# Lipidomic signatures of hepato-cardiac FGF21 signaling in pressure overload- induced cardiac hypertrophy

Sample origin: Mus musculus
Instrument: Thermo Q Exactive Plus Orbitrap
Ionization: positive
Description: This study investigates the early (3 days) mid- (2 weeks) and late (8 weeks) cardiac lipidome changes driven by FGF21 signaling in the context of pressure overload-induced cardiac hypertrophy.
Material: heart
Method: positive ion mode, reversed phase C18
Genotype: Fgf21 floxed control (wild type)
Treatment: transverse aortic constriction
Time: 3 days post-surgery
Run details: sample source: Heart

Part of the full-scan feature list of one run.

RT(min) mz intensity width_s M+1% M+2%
7.55 909.6688 7.9e4 9 - -
7.55 925.6997 7.2e4 11 - -
7.55 823.4548 7.0e4 4 - -
7.55 235.1688 6.7e4 26 - -
7.55 798.5322 6.2e4 11 - -
7.57 777.5623 1.3e5 13 - -
7.57 267.1586 8.0e4 54 - -
7.59 1482.0505 1.5e5 6 116 41
7.59 552.4619 1.1e5 8 - -
7.59 302.1955 7.7e4 29 - -
7.59 857.5860 6.9e4 8 - -
7.61 837.6086 3.3e5 13 - -
7.61 170.1730 2.4e5 92 - -
7.61 738.5049 2.3e5 6 - -
7.61 892.6534 1.1e5 8 - -
7.63 840.5867 2.0e5 11 56 -
7.63 779.0681 1.9e5 9 96 -
7.63 500.3706 6.7e4 66 - -
7.64 519.7138 2.3e5 10 97 -
7.64 575.5032 2.3e5 9 47 -
7.64 747.6042 1.6e5 13 - -
7.64 842.6052 1.4e5 11 - -
7.68 790.5384 1.5e6 10 53 -
7.68 1469.0758 6.3e4 9 - -
7.68 487.5059 6.3e4 20 - -
7.71 607.5082 1.5e6 10 56 12
7.71 692.5588 1.0e6 13 36 10
7.71 508.2819 8.0e5 11 35 -
7.71 866.6372 3.5e5 17 57 -
7.71 730.5134 2.0e5 9 - -
7.71 187.2560 1.5e5 6 - -
7.71 762.5419 1.5e5 13 61 -
7.71 786.4829 1.4e5 14 - -
7.71 877.6639 1.2e5 27 - -
7.71 496.4203 9.1e4 42 - -
7.71 659.5441 8.5e4 61 - -
7.71 336.2009 6.8e4 32 - -
7.74 849.6469 1.1e6 10 - -
7.74 526.2925 1.1e6 9 28 -
7.74 364.2604 4.1e5 8 - -
7.74 385.2731 3.1e5 11 29 -
7.74 1494.0883 2.6e5 10 92 -
7.74 163.0751 2.4e5 68 - -
7.74 717.5630 1.8e5 24 - -
7.74 918.6044 1.6e5 8 - -
7.74 731.5054 1.2e5 13 - -
7.74 186.1962 1.0e5 57 - -
7.74 556.4416 9.8e4 63 - -
7.74 282.2786 8.5e4 45 - -
7.74 729.5918 8.4e4 10 - -
7.74 704.5166 8.0e4 55 - -
7.74 726.5818 7.9e4 16 - -
7.74 325.2003 7.4e4 17 - -
7.74 167.1064 7.0e4 62 - -
7.74 219.1377 6.8e4 16 - -
7.74 769.6187 6.5e4 7 - -
7.74 356.2425 6.5e4 12 - -
7.75 641.5503 2.1e5 10 - -
7.75 415.2109 1.8e5 58 - -
7.75 802.5740 1.5e5 14 - -
7.75 756.5533 1.1e5 25 - -
7.75 747.8543 1.1e5 9 - -
7.75 742.5764 8.8e4 8 - -
7.75 226.1199 6.6e4 7 - -
7.76 194.1173 4.4e5 41 - -
7.76 240.2430 2.8e5 76 - -
7.76 804.6205 8.6e4 12 - -
7.76 805.4446 8.1e4 5 - -
7.76 239.1274 6.7e4 58 - -
7.78 849.6275 1.5e5 12 - -
7.78 180.1380 1.4e5 36 - -
7.78 170.0962 7.7e4 40 - -
7.78 430.3885 7.6e4 60 - -
7.78 432.2375 6.1e4 42 - -
7.79 824.6265 4.5e5 14 45 -
7.79 318.3149 7.6e4 65 - -
7.79 844.6426 7.1e4 6 - -
7.81 212.2118 3.2e5 75 - -
7.81 716.5593 2.9e5 18 - -
7.81 788.5578 1.9e5 9 68 -
7.81 871.6159 1.3e5 14 46 -
7.81 305.3026 1.2e5 75 - -
7.81 913.6626 1.0e5 12 64 -
7.81 341.3044 8.7e4 31 - -
7.81 204.1381 8.1e4 30 - -
7.81 885.6328 8.0e4 12 - -
7.81 184.1694 7.3e4 32 - -
7.81 458.3471 6.7e4 13 - -
7.83 860.6155 1.4e6 15 54 18
7.83 1490.0555 4.6e5 9 80 37
7.83 354.2843 2.8e5 87 - -
7.83 210.1962 2.5e5 71 - -
7.83 627.5345 2.4e5 12 36 -
7.83 440.3576 1.8e5 114 - -
7.83 843.5846 1.8e5 12 - -
7.83 826.5563 1.4e5 11 - -
7.83 865.6427 1.3e5 8 - -
7.83 879.6569 9.9e4 6 - -
7.83 927.6788 8.3e4 9 - -
7.83 420.2951 7.8e4 53 - -
